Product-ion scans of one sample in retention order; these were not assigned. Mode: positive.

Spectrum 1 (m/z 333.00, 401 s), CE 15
104.9788  46% | 111.9196  44% | 117.0703  44% | 130.1282  45% | 137.0939  100% | 158.1792  46% | 162.1751  46% | 175.0823  67% | 180.9469  46% | 188.8230  77% | 190.9537  49% | 218.8623  59% | 223.1055  77% | 231.1051  74% | 235.2064  49% | 245.2193  49% | 247.8163  46% | 258.7969  56% | 261.7431  74% | 275.1429  46% | 279.9910  46% | 327.3538  46%

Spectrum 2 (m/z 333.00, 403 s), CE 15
118.1078  29% | 119.0864  100% | 125.0441  41% | 129.9921  25% | 135.8328  23% | 138.1016  22% | 149.1281  26% | 150.1012  32% | 161.1411  32% | 169.0494  62% | 173.0152  22% | 178.0354  26% | 180.8604  39% | 190.0156  37% | 194.1867  32% | 232.1826  26% | 241.2375  38% | 250.9501  22% | 254.3175  22% | 256.8446  38% | 257.9047  24% | 323.7973  25%

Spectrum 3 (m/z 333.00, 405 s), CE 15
100.9779  33% | 114.8385  19% | 119.8444  19% | 121.1003  100% | 123.0771  25% | 123.9587  28% | 133.0972  30% | 135.0771  33% | 176.1400  21% | 188.1463  27% | 191.0595  29% | 196.0562  24% | 210.9414  30% | 224.0858  24% | 226.9229  30% | 243.2036  29% | 244.2249  29% | 262.1157  26% | 269.2170  20% | 300.7294  31% | 319.9639  29% | 324.7316  21%

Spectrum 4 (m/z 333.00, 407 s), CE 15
117.0713  49% | 129.1387  49% | 130.9041  29% | 132.0920  31% | 135.0798  32% | 157.1967  31% | 162.9229  29% | 163.1199  39% | 163.1469  100% | 165.0040  30% | 168.9634  34% | 172.9324  31% | 180.2038  47% | 181.9410  31% | 209.1248  46% | 223.0753  53% | 223.1184  31% | 240.1792  32% | 248.0775  32% | 295.2092  32% | 302.1822  36% | 319.0127  31%

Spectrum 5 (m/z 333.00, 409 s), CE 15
105.8621  57% | 109.0998  57% | 115.9011  63% | 142.9613  60% | 160.1165  57% | 166.8507  57% | 168.9548  63% | 174.8753  97% | 184.8840  83% | 195.8586  63% | 202.2450  63% | 211.0894  57% | 213.1609  60% | 231.0885  100% | 238.8790  73% | 243.0197  57% | 254.9264  67% | 256.1655  60% | 260.1410  57% | 278.7361  60% | 305.1606  73% | 317.8792  100%

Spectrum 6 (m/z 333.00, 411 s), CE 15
100.9203  59% | 102.8776  59% | 105.0684  75% | 111.0911  81% | 119.0823  66% | 135.0748  88% | 143.9638  94% | 147.0762  91% | 163.0726  62% | 173.0740  69% | 174.0966  81% | 186.0090  88% | 186.9605  91% | 205.0189  88% | 205.1521  66% | 214.1077  78% | 231.0886  100% | 269.1360  72% | 273.0943  72% | 275.1575  66% | 284.1813  62% | 297.2320  91%

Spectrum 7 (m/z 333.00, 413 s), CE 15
105.9345  32% | 106.9362  34% | 121.0994  36% | 122.8305  32% | 131.0810  44% | 133.0726  49% | 138.9052  41% | 141.0668  100% | 151.1113  34% | 162.1008  51% | 171.8448  53% | 178.7869  32% | 180.1095  36% | 241.8857  34% | 245.9093  34% | 246.2842  34% | 252.2277  39% | 277.1883  42% | 282.9918  49% | 284.7294  39% | 286.1400  51% | 291.8324  34%

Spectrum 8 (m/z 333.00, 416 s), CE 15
140.1766  63% | 151.9227  37% | 161.9202  49% | 173.9005  49% | 175.8657  59% | 176.0909  53% | 178.9984  43% | 198.9822  37% | 202.8674  45% | 205.1546  100% | 217.2041  37% | 228.9566  61% | 239.0318  35% | 246.9606  49% | 257.1660  55% | 261.3169  59% | 276.0889  57% | 278.3094  35% | 287.2286  39% | 293.1419  35% | 293.7059  37% | 327.2105  59%

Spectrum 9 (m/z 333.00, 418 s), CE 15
100.0263  44% | 118.8587  46% | 119.0851  79% | 136.0885  100% | 147.1139  49% | 152.1181  77% | 161.1361  49% | 162.9666  54% | 169.8964  46% | 187.1674  51% | 189.1595  46% | 203.1378  59% | 203.1752  67% | 217.1166  59% | 220.1672  46% | 224.0506  88% | 234.9379  49% | 240.0172  82% | 241.2653  49% | 255.0345  56% | 261.1606  51% | 320.6694  49%

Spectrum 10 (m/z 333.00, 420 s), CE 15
107.0834  28% | 109.1117  26% | 123.1010  31% | 133.0994  27% | 134.9986  28% | 140.9235  46% | 160.8641  28% | 161.0803  28% | 162.0860  36% | 168.9520  27% | 177.1219  100% | 181.0172  31% | 189.1587  35% | 203.1752  30% | 214.7502  31% | 226.1056  28% | 232.1562  28% | 240.2632  27% | 246.0305  28% | 257.8538  27% | 277.0348  31% | 311.6790  27%

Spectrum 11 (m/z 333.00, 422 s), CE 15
105.0707  35% | 115.0254  34% | 121.0995  37% | 146.0648  47% | 151.0940  36% | 153.8959  34% | 174.0913  81% | 182.9491  39% | 189.1595  100% | 191.1501  36% | 216.2604  36% | 219.0784  38% | 221.8569  42% | 227.8932  53% | 229.1627  57% | 233.1730  36% | 238.2438  42% | 245.1572  55% | 245.2283  43% | 252.8593  42% | 265.0915  55% | 308.9861  36%

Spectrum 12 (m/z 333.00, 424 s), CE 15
100.1222  62% | 111.9659  62% | 124.1559  66% | 153.1990  62% | 155.0848  79% | 165.1687  62% | 165.8254  69% | 171.0764  64% | 171.1151  76% | 185.1263  100% | 193.0658  76% | 201.9087  69% | 219.1082  82% | 225.0226  66% | 225.9019  62% | 234.2238  62% | 269.2500  62% | 289.2732  62% | 295.8163  76% | 298.9165  62% | 311.3461  97% | 321.7633  83%

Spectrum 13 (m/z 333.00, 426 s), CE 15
101.1186  67% | 118.0737  40% | 119.0845  100% | 121.0952  76% | 122.0609  62% | 124.0428  40% | 128.1663  64% | 132.1027  42% | 135.1124  54% | 138.1653  42% | 147.1553  44% | 154.1228  60% | 163.1106  49% | 175.1123  73% | 177.8567  40% | 182.9078  42% | 198.0742  51% | 204.9205  40% | 212.0831  56% | 221.1508  44% | 235.1992  47% | 296.9681  64%

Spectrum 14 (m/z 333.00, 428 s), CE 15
103.0585  62% | 109.0641  53% | 113.0746  98% | 121.0968  100% | 131.0809  45% | 133.0980  43% | 136.8916  45% | 139.0099  45% | 144.8608  64% | 161.0416  38% | 165.1992  62% | 169.9561  39% | 181.1057  43% | 185.1790  40% | 193.9747  38% | 225.1471  40% | 228.1528  68% | 248.1322  40% | 252.7148  43% | 272.1437  64% | 305.3381  62% | 331.1887  62%

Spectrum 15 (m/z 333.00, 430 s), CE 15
115.1264  58% | 120.9263  88% | 123.0796  61% | 126.9397  88% | 134.0729  76% | 135.0999  61% | 139.0089  58% | 140.1589  88% | 161.1272  100% | 173.8212  88% | 175.1081  76% | 194.7841  61% | 220.0130  58% | 243.2104  64% | 250.8497  67% | 254.0825  58% | 255.7716  70% | 269.2229  97% | 280.2021  65% | 287.2337  64% | 293.2387  58% | 299.1820  58%

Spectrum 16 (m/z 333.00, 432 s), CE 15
119.0869  89% | 127.1081  57% | 137.0756  39% | 143.0825  39% | 145.0995  100% | 146.0950  84% | 156.1026  51% | 157.0999  65% | 170.9046  59% | 170.9196  39% | 190.9663  37% | 198.0614  51% | 198.9082  69% | 206.9760  39% | 218.1511  37% | 262.0965  55% | 264.1905  47% | 268.2380  41% | 287.2365  59% | 317.1446  47% | 317.6704  43% | 329.0913  37%

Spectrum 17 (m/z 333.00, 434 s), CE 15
106.8895  45% | 107.0310  52% | 116.0608  48% | 117.9681  48% | 119.0866  97% | 133.0983  81% | 147.1125  50% | 161.1275  64% | 187.0836  52% | 189.0709  57% | 203.1753  67% | 216.7950  48% | 236.0652  50% | 237.7540  48% | 244.0174  69% | 249.1807  100% | 263.1928  52% | 269.2258  54% | 278.9649  48% | 294.7645  48% | 301.9534  69% | 323.2897  57%

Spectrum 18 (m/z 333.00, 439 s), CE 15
119.0801  35% | 121.0213  22% | 121.0994  29% | 135.1155  50% | 141.9466  35% | 142.0760  37% | 144.0668  26% | 161.1286  25% | 163.1451  27% | 163.1519  32% | 177.1526  34% | 190.0513  45% | 219.0484  36% | 245.2225  100% | 249.1773  33% | 269.8116  30% | 283.7214  26% | 284.1457  27% | 284.8903  34% | 303.9492  27% | 310.3441  36% | 315.2416  24%

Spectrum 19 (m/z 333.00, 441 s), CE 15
116.0002  32% | 119.8392  34% | 121.0457  55% | 121.0951  43% | 147.9066  34% | 161.1304  37% | 164.1712  33% | 176.1403  34% | 189.7838  34% | 203.1752  83% | 210.0755  72% | 223.8470  34% | 234.0750  43% | 236.0956  34% | 240.9204  57% | 243.2089  58% | 245.1558  36% | 272.1545  44% | 287.2250  68% | 306.1356  100% | 306.1436  38% | 325.2464  36%

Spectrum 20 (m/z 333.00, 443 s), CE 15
109.0551  49% | 119.0142  47% | 125.9452  45% | 131.0283  47% | 138.0084  47% | 144.9168  44% | 171.1176  53% | 172.1485  49% | 175.1465  100% | 180.7888  67% | 182.0067  51% | 186.0746  84% | 192.1514  47% | 196.0605  49% | 210.0738  49% | 221.2486  47% | 242.0211  47% | 245.2187  91% | 248.0573  51% | 287.2208  53% | 305.0727  47% | 308.2318  70%

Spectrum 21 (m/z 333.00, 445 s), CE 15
103.1066  48% | 105.0705  31% | 105.1257  45% | 109.0615  38% | 112.0816  30% | 120.0529  37% | 121.0377  30% | 125.9621  35% | 129.0695  100% | 138.1001  73% | 145.1405  52% | 171.9297  32% | 192.8367  35% | 205.1330  37% | 229.2218  35% | 239.2563  47% | 245.2214  58% | 261.7544  35% | 267.2050  42% | 305.0530  32% | 315.2289  39% | 325.9909  55%

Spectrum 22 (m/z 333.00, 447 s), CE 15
111.8676  81% | 114.1456  59% | 119.0851  62% | 120.1596  72% | 128.1702  94% | 129.9433  59% | 134.0614  56% | 135.1170  59% | 139.0837  75% | 171.1149  66% | 178.0962  66% | 182.9163  59% | 194.0096  88% | 240.0616  63% | 245.2185  62% | 248.8232  59% | 272.0228  59% | 292.6971  100% | 293.1345  72% | 309.7609  100% | 310.8477  69% | 328.2047  62%

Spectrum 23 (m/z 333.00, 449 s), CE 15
101.1065  86% | 105.0667  71% | 125.1231  63% | 126.1647  86% | 135.8471  54% | 137.8619  54% | 154.8067  89% | 159.1887  74% | 162.0721  54% | 162.0981  66% | 175.8326  54% | 177.0954  54% | 196.0825  60% | 203.1254  54% | 203.1721  63% | 227.9897  61% | 245.2232  100% | 269.0753  60% | 269.2225  69% | 287.2276  71% | 294.2157  60% | 313.7903  57%

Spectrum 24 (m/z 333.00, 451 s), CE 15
102.0032  58% | 112.9658  50% | 121.0969  76% | 129.0669  53% | 133.8506  76% | 141.0894  55% | 146.0725  71% | 156.1611  53% | 160.8429  58% | 171.0775  50% | 177.0044  53% | 203.1828  68% | 218.8428  92% | 218.8529  50% | 222.9840  61% | 233.7920  58% | 240.1695  50% | 240.2711  100% | 247.9160  74% | 261.1680  82% | 273.1884  61% | 331.3974  76%

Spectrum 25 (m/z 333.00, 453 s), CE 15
131.9352  81% | 136.8938  56% | 150.0619  50% | 151.0962  100% | 169.8318  89% | 170.8035  50% | 171.8534  48% | 173.0812  58% | 175.0571  53% | 175.1438  53% | 180.2302  49% | 182.9580  47% | 184.0086  54% | 188.0952  58% | 207.0287  53% | 213.1629  64% | 217.1569  69% | 224.0462  53% | 224.1478  50% | 229.9669  50% | 297.0201  66% | 330.6849  50%

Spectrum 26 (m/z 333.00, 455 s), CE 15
107.0838  52% | 119.0430  60% | 128.9468  69% | 128.9526  70% | 129.0680  41% | 134.9205  60% | 146.9740  50% | 147.1543  60% | 161.8012  39% | 168.9089  62% | 174.2215  39% | 179.8869  39% | 189.1695  39% | 192.9156  64% | 199.1395  45% | 199.9576  48% | 217.0875  54% | 220.1009  100% | 251.1977  50% | 255.1367  39% | 268.0302  39% | 287.2289  39%

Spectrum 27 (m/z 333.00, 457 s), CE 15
117.9905  45% | 137.1293  63% | 139.1534  46% | 143.0605  45% | 145.0467  48% | 147.1137  100% | 149.9218  44% | 157.0972  55% | 164.1320  78% | 173.0761  53% | 178.2091  43% | 180.9399  43% | 182.0156  50% | 190.0898  53% | 204.8960  70% | 219.8522  48% | 230.1879  45% | 247.1390  80% | 263.0048  48% | 263.1924  58% | 297.7989  63% | 322.1667  45%

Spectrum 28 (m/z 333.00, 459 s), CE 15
100.9670  36% | 105.0702  36% | 112.8854  36% | 115.0188  36% | 117.0500  36% | 117.0700  49% | 122.0083  36% | 129.0110  66% | 144.9088  40% | 161.9079  49% | 167.1251  40% | 168.8848  38% | 175.1438  57% | 215.0188  49% | 223.7747  40% | 224.0890  38% | 228.0090  38% | 241.2674  45% | 245.2187  100% | 246.8569  94% | 279.1120  51% | 286.0298  38%

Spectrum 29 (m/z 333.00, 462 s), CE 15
105.0684  26% | 107.9887  30% | 124.0845  39% | 132.9173  27% | 149.1292  31% | 156.8725  25% | 161.1335  38% | 174.8727  28% | 183.8306  25% | 203.1764  100% | 212.0519  30% | 214.1056  27% | 218.0715  44% | 220.8293  25% | 229.8741  25% | 230.1028  33% | 242.7704  27% | 251.1956  27% | 278.3465  27% | 286.9101  25% | 302.7754  25% | 304.1726  41%

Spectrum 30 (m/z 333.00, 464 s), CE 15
101.0580  72% | 107.0468  50% | 108.0781  52% | 111.9730  44% | 119.0852  52% | 130.0710  46% | 150.0612  48% | 151.8650  37% | 160.8496  37% | 187.1466  44% | 189.1249  72% | 189.1630  52% | 192.8674  66% | 197.7909  37% | 229.1027  57% | 236.0990  42% | 240.2679  66% | 248.0743  100% | 251.0264  37% | 257.1506  37% | 259.1675  39% | 317.7336  44%

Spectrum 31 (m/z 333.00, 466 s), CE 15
102.0055  57% | 116.0311  37% | 117.0693  65% | 119.0843  43% | 123.0768  53% | 126.8936  49% | 134.0222  39% | 146.9476  59% | 154.0730  35% | 165.8276  35% | 172.0473  57% | 176.9969  37% | 191.1766  39% | 204.1227  37% | 206.1456  37% | 213.1099  39% | 220.0372  100% | 233.1463  43% | 259.1997  65% | 264.2006  41% | 287.3062  39% | 308.0959  45%

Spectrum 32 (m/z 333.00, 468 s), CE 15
105.0673  100% | 112.9903  47% | 129.0993  47% | 142.0720  51% | 158.9880  53% | 164.9218  44% | 166.9070  47% | 183.0184  56% | 187.0001  51% | 189.1564  70% | 196.0669  67% | 197.9285  44% | 206.2271  56% | 210.9869  44% | 211.1184  70% | 220.0003  47% | 228.2715  65% | 231.8176  51% | 256.2962  65% | 287.2302  67% | 304.3671  47% | 305.9626  56%

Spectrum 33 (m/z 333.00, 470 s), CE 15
117.9190  31% | 121.0973  100% | 124.1511  23% | 135.0485  24% | 146.0842  25% | 146.8314  37% | 161.0915  25% | 173.1273  27% | 176.0556  23% | 183.1704  39% | 195.1173  40% | 241.1896  44% | 245.2179  25% | 246.7194  23% | 260.1518  31% | 268.3227  23% | 270.0048  32% | 273.0443  24% | 273.7091  25% | 278.8840  37% | 310.7209  25% | 321.3513  24%

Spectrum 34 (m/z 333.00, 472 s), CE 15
119.0854  62% | 139.0916  57% | 167.0929  86% | 172.7901  76% | 173.0934  76% | 174.8937  59% | 179.8711  57% | 203.1754  73% | 209.2305  76% | 223.0370  59% | 225.7822  81% | 242.1155  100% | 244.8327  84% | 245.0760  60% | 253.8598  57% | 263.0547  54% | 266.7095  78% | 269.2226  65% | 277.2124  78% | 287.1866  81% | 316.2254  62% | 327.2272  89%

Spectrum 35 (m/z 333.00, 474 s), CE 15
101.1358  79% | 102.9066  45% | 117.0642  63% | 120.1344  47% | 121.9884  47% | 131.0828  53% | 142.1804  45% | 144.9611  89% | 146.1107  100% | 164.9944  68% | 169.9406  74% | 199.1433  89% | 210.7634  47% | 236.1563  53% | 243.2207  50% | 246.2666  74% | 253.0639  50% | 254.3064  55% | 259.2317  68% | 285.2822  63% | 286.2123  58% | 294.2492  55%

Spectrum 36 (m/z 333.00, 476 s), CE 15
100.9083  70% | 105.1353  100% | 107.0875  56% | 150.1847  63% | 152.0806  44% | 161.8286  60% | 169.8561  44% | 170.1503  44% | 184.0290  72% | 206.8606  72% | 222.7567  44% | 225.8849  44% | 245.2200  47% | 248.9289  53% | 258.1639  63% | 269.2125  91% | 273.1165  49% | 285.0733  70% | 286.0825  44% | 287.1361  58% | 289.2188  70% | 311.8335  70%

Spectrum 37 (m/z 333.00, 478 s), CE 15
113.9574  97% | 119.0765  83% | 130.8792  63% | 135.1175  60% | 145.8998  100% | 151.0770  63% | 159.8770  60% | 167.0728  79% | 169.2135  97% | 176.8660  60% | 177.0115  63% | 181.2281  80% | 190.8752  63% | 214.1096  77% | 215.1215  67% | 219.9128  93% | 222.8729  63% | 250.2317  97% | 276.2273  63% | 277.0966  80% | 293.0733  63% | 329.1693  97%

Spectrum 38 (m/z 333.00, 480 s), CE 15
107.0830  67% | 108.9512  69% | 109.1005  57% | 112.0813  45% | 117.0683  55% | 121.1003  64% | 122.0970  60% | 134.0096  71% | 142.0569  71% | 143.9613  52% | 145.1015  100% | 170.2147  69% | 171.1122  48% | 205.1501  48% | 213.2056  93% | 221.9187  48% | 245.2221  69% | 247.2354  52% | 251.1233  60% | 261.8571  55% | 296.2133  69% | 315.1950  57%

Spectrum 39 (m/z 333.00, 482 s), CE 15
104.0614  56% | 105.0710  68% | 109.8668  53% | 127.8624  50% | 129.8381  56% | 129.9662  76% | 130.8457  53% | 132.8987  52% | 133.0172  88% | 134.1136  56% | 135.1137  79% | 154.8654  53% | 165.1234  62% | 171.8165  59% | 177.1301  100% | 183.0550  56% | 206.8133  91% | 210.0073  56% | 239.8763  88% | 257.2487  53% | 269.2231  56% | 286.9984  56%

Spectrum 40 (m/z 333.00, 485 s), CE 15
105.0705  68% | 107.9596  88% | 108.9866  56% | 109.0618  59% | 112.1153  85% | 121.1009  97% | 123.0786  100% | 141.1269  56% | 145.0514  88% | 145.0988  68% | 147.1135  76% | 151.8867  56% | 161.1301  68% | 162.9379  62% | 172.9731  59% | 173.2140  56% | 175.1436  62% | 194.0536  56% | 222.0229  59% | 232.8984  68% | 249.0475  82% | 258.1374  79%

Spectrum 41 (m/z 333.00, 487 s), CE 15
100.0664  51% | 107.0080  59% | 109.0997  82% | 127.1135  64% | 129.8612  79% | 130.0012  100% | 133.0971  59% | 135.1148  51% | 138.9762  52% | 167.0912  74% | 181.0257  82% | 182.1640  64% | 182.2101  54% | 182.8736  56% | 195.1073  51% | 208.2040  77% | 213.1160  51% | 239.7461  77% | 245.2185  54% | 276.2819  85% | 276.8042  74% | 296.7379  51%

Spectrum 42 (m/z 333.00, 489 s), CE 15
101.0332  54% | 109.0960  60% | 109.9589  81% | 131.0855  90% | 135.1174  100% | 137.0789  79% | 147.1142  54% | 155.9650  68% | 156.9712  87% | 156.9819  57% | 168.9944  62% | 190.0102  92% | 201.0591  81% | 210.0842  79% | 223.2555  54% | 226.8120  57% | 253.3087  87% | 293.7431  65% | 293.9760  79% | 298.1255  54% | 314.2787  57% | 321.0780  79%

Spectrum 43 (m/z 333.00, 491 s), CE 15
104.0596  38% | 125.1637  44% | 125.9756  40% | 126.8907  58% | 130.1274  35% | 151.1426  40% | 162.9245  37% | 177.9598  37% | 179.9275  37% | 188.9654  35% | 188.9862  38% | 205.1584  37% | 219.0594  37% | 237.2720  35% | 245.9067  52% | 258.8409  53% | 261.1005  56% | 262.9408  42% | 269.2225  100% | 278.8636  56% | 284.9047  56% | 306.1385  63%

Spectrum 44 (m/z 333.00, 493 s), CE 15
106.1272  92% | 109.8453  58% | 120.9406  50% | 125.1612  50% | 133.0977  64% | 135.8729  50% | 138.1138  55% | 138.8260  50% | 158.0806  58% | 161.9050  50% | 164.9890  53% | 175.1438  69% | 221.2136  50% | 252.2892  50% | 269.7280  58% | 273.0259  50% | 274.1412  64% | 276.0351  53% | 276.1531  83% | 285.1720  53% | 287.8831  100% | 324.1615  53%

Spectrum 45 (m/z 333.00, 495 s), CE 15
107.0869  36% | 114.1180  64% | 115.1236  53% | 116.9704  35% | 130.0889  35% | 145.0982  100% | 156.0773  35% | 165.0208  35% | 165.1194  35% | 173.0671  53% | 177.9463  53% | 180.1229  47% | 185.0408  35% | 187.0611  58% | 215.1759  38% | 231.8974  42% | 243.0955  67% | 273.2542  42% | 277.2021  38% | 280.8007  49% | 288.2217  55% | 330.1457  48%

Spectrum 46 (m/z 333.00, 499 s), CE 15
102.9519  51% | 105.0518  51% | 105.0929  51% | 109.0370  83% | 111.9597  51% | 121.1029  69% | 127.0489  86% | 127.1653  57% | 128.0828  54% | 129.1213  60% | 155.0873  51% | 173.8930  54% | 215.1917  54% | 216.7688  100% | 226.9672  54% | 227.1777  54% | 229.0661  57% | 241.2538  54% | 248.0840  80% | 250.0610  74% | 265.0963  66% | 318.1230  60%

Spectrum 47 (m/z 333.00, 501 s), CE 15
108.9524  53% | 123.0775  58% | 129.0683  64% | 135.1123  58% | 136.0730  75% | 136.1279  57% | 147.1149  100% | 161.1297  53% | 191.0979  53% | 192.9426  64% | 194.1951  53% | 201.1012  58% | 203.1775  56% | 205.1893  83% | 207.0938  67% | 212.2587  53% | 239.2468  56% | 243.2713  53% | 269.1199  81% | 274.2601  61% | 278.1300  53% | 306.0896  56%

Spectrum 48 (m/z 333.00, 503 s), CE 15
105.0680  67% | 116.9935  41% | 119.0844  41% | 127.8870  43% | 132.8620  70% | 133.0985  100% | 136.8383  72% | 137.0567  80% | 141.9360  50% | 171.0028  43% | 175.1430  43% | 177.1247  45% | 184.8839  70% | 238.0745  41% | 243.0223  50% | 251.1118  50% | 251.9673  65% | 263.2707  41% | 264.9824  41% | 295.7411  61% | 299.0875  43% | 316.3527  43%

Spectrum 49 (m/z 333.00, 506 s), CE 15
103.0174  49% | 113.9470  56% | 116.1011  71% | 120.8607  46% | 133.1000  83% | 135.1172  78% | 146.1190  59% | 153.1232  56% | 160.9718  63% | 168.9265  56% | 189.0883  54% | 191.1769  68% | 210.1620  51% | 214.9060  51% | 228.0033  59% | 229.0161  100% | 252.7201  56% | 259.9527  51% | 280.1132  85% | 292.1276  68% | 317.1690  85% | 318.1303  51%

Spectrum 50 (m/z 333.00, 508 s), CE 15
101.1317  43% | 109.1004  64% | 128.0595  43% | 131.0696  45% | 133.0084  45% | 135.0663  64% | 146.8131  38% | 147.0903  62% | 147.1142  100% | 160.1167  45% | 177.0880  64% | 177.9586  52% | 181.2239  38% | 182.2231  64% | 221.1731  37% | 230.0106  45% | 235.8736  43% | 290.8059  49% | 295.0857  49% | 298.9193  47% | 315.1756  43% | 316.1259  57%

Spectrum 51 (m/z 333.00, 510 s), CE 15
105.0670  84% | 125.1390  84% | 126.9625  90% | 129.0903  77% | 159.1122  94% | 163.1419  58% | 173.9941  58% | 185.0333  97% | 187.9447  61% | 205.1920  68% | 220.8248  77% | 226.8660  65% | 235.9266  90% | 237.2471  94% | 240.2582  97% | 240.9749  61% | 241.1994  61% | 259.2325  94% | 287.2280  62% | 302.2159  61% | 304.3117  100% | 330.0632  61%

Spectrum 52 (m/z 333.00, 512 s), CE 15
105.9075  54% | 119.9498  57% | 129.9276  66% | 131.0824  57% | 134.0805  54% | 137.8962  57% | 139.1699  63% | 140.0764  60% | 145.0522  78% | 145.9864  61% | 159.1165  100% | 198.2332  71% | 203.1747  80% | 205.9338  66% | 207.1340  71% | 233.1357  86% | 241.2703  59% | 250.0504  86% | 257.1176  83% | 287.0021  69% | 306.2451  91% | 319.0842  66%

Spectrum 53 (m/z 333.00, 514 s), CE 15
110.9489  31% | 124.0579  32% | 131.1163  51% | 183.9222  34% | 185.1303  100% | 187.0951  32% | 201.1115  31% | 208.0363  51% | 226.1148  39% | 229.0592  32% | 235.1690  61% | 244.1344  42% | 260.0877  48% | 269.2191  32% | 272.0641  36% | 292.8000  34% | 315.2018  44% | 317.0977  39% | 322.0682  49% | 327.6688  39% | 330.8658  36% | 332.9973  51%

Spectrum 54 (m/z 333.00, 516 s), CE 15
106.9728  54% | 111.0750  54% | 132.0002  57% | 132.0781  57% | 132.1684  52% | 132.8253  54% | 137.0422  54% | 167.1017  51% | 168.1893  51% | 171.1146  54% | 177.2114  54% | 185.1273  51% | 187.0787  51% | 195.2365  54% | 216.7685  77% | 221.0045  54% | 234.1546  83% | 241.2675  100% | 248.7733  57% | 256.0017  54% | 282.8343  54% | 287.3304  57%

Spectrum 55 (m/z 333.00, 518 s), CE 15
105.0689  36% | 116.0821  38% | 128.0567  48% | 132.8208  52% | 134.9441  38% | 152.1163  40% | 159.1118  50% | 160.9186  38% | 168.8673  36% | 171.0927  36% | 179.0902  52% | 206.9774  42% | 213.9837  38% | 234.7625  62% | 245.0277  45% | 245.7547  66% | 283.8760  58% | 286.8096  40% | 287.2302  100% | 315.8243  74% | 316.2990  66% | 324.8351  40%

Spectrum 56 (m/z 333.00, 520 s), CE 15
108.0438  97% | 108.1414  56% | 119.0482  66% | 134.0598  56% | 135.1171  56% | 135.9715  59% | 141.1043  59% | 168.9995  59% | 173.0354  75% | 180.1230  94% | 182.9028  56% | 184.1679  59% | 190.0296  59% | 197.9495  59% | 233.8076  75% | 239.1135  100% | 272.2027  62% | 285.0726  56% | 288.8961  60% | 290.2198  62% | 304.8112  56% | 310.8865  59%

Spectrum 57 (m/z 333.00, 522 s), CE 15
107.0841  97% | 114.0936  53% | 124.0730  59% | 134.1240  56% | 135.1125  59% | 149.8333  53% | 154.8603  97% | 161.9473  50% | 170.9568  50% | 193.1468  69% | 203.1342  62% | 213.8257  56% | 215.2023  53% | 218.0522  53% | 224.0426  56% | 230.8807  100% | 246.2968  59% | 250.0893  66% | 260.7102  56% | 293.6941  91% | 297.0490  53% | 306.3371  59%

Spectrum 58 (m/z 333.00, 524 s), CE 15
110.0564  52% | 123.0890  41% | 130.1480  41% | 135.8931  41% | 136.1505  43% | 137.0846  41% | 142.0478  43% | 147.1148  100% | 168.1137  48% | 172.0612  57% | 185.1266  100% | 190.2151  41% | 195.2203  45% | 214.9284  70% | 219.1146  43% | 220.0543  59% | 252.8086  41% | 265.0994  64% | 283.8206  41% | 288.1733  45% | 296.3705  43% | 299.2571  45%

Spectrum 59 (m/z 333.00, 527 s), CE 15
100.9796  33% | 107.0443  39% | 117.0648  33% | 126.0994  35% | 133.0975  100% | 146.0974  49% | 149.1278  57% | 162.1187  37% | 166.9022  35% | 175.8047  73% | 185.8567  35% | 185.9854  37% | 191.7694  39% | 203.1687  41% | 207.0876  39% | 208.0284  37% | 228.2375  35% | 241.2642  41% | 285.2684  35% | 286.8158  35% | 291.0813  42% | 309.8590  33%

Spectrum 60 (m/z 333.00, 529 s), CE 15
108.0521  34% | 121.0986  64% | 131.0568  37% | 139.1148  34% | 147.1117  39% | 165.8103  100% | 180.1294  51% | 182.8418  32% | 183.2321  31% | 205.1893  53% | 219.1692  42% | 221.2058  37% | 221.8499  31% | 229.0961  49% | 230.8484  32% | 259.2036  32% | 269.9901  32% | 273.1051  39% | 276.8440  41% | 309.9428  32% | 311.6656  37% | 325.0601  32%

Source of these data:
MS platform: Waters SYNAPT G2-S
